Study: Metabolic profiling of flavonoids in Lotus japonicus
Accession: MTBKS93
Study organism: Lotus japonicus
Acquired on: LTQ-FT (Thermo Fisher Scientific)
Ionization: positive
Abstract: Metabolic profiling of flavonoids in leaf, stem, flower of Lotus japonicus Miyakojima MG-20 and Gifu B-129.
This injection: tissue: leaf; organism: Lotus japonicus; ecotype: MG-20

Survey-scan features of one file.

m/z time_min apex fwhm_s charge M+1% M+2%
559.8700 11.57 4.3e3 35 - - -
270.1388 11.57 3.3e3 16 - - -
405.4541 11.70 4.6e3 66 - - -
609.2586 11.70 3.2e3 45 - - -
271.1880 11.76 1.5e4 39 - - -
1143.6612 11.76 6.7e3 104 - - -
570.3142 11.76 4.9e3 56 - - -
207.1591 11.83 7.0e3 43 - - -
333.0604 11.90 1.6e4 15 - - -
1141.6117 11.90 8.7e3 56 - - -
559.8638 11.90 5.0e3 113 - - -
379.8822 11.90 4.1e3 53 - - -
525.0880 11.96 2.2e4 41 - - -
317.0955 11.96 1.4e4 30 - - -
374.5609 11.96 9.0e3 116 3 59 -
391.2777 11.96 3.3e3 34 - - -
379.0384 12.02 1.0e4 22 - - -
507.1071 12.08 9.9e3 29 - - -
250.2092 12.08 6.3e3 30 - - -
379.8826 12.14 6.5e3 49 3 77 -
569.8273 12.20 2.4e4 242 - - -
333.0606 12.20 1.7e4 26 - - -
380.3001 12.20 1.4e4 22 - - -
224.1855 12.20 4.5e3 22 - - -
1109.6631 12.20 3.9e3 26 - - -
1125.6422 12.26 1.2e4 139 - - -
379.0385 12.26 1.2e4 23 - - -
380.2241 12.26 3.7e3 38 - - -
562.8366 12.33 7.3e3 86 - - -
280.9214 12.33 4.2e3 57 - - -
569.8188 12.39 9.8e3 151 - - -
374.5617 12.39 6.8e3 88 - - -
380.2154 12.39 3.8e3 61 - - -
561.8576 12.45 3.9e3 27 - - -
609.2589 12.45 3.9e3 38 - - -
551.3428 12.58 7.5e3 24 - - -
379.8890 12.58 5.0e3 128 - - -
338.2539 12.65 1.5e4 31 - - -
1232.7336 12.65 5.4e3 20 - - -
304.6409 12.71 1.7e4 208 - - -
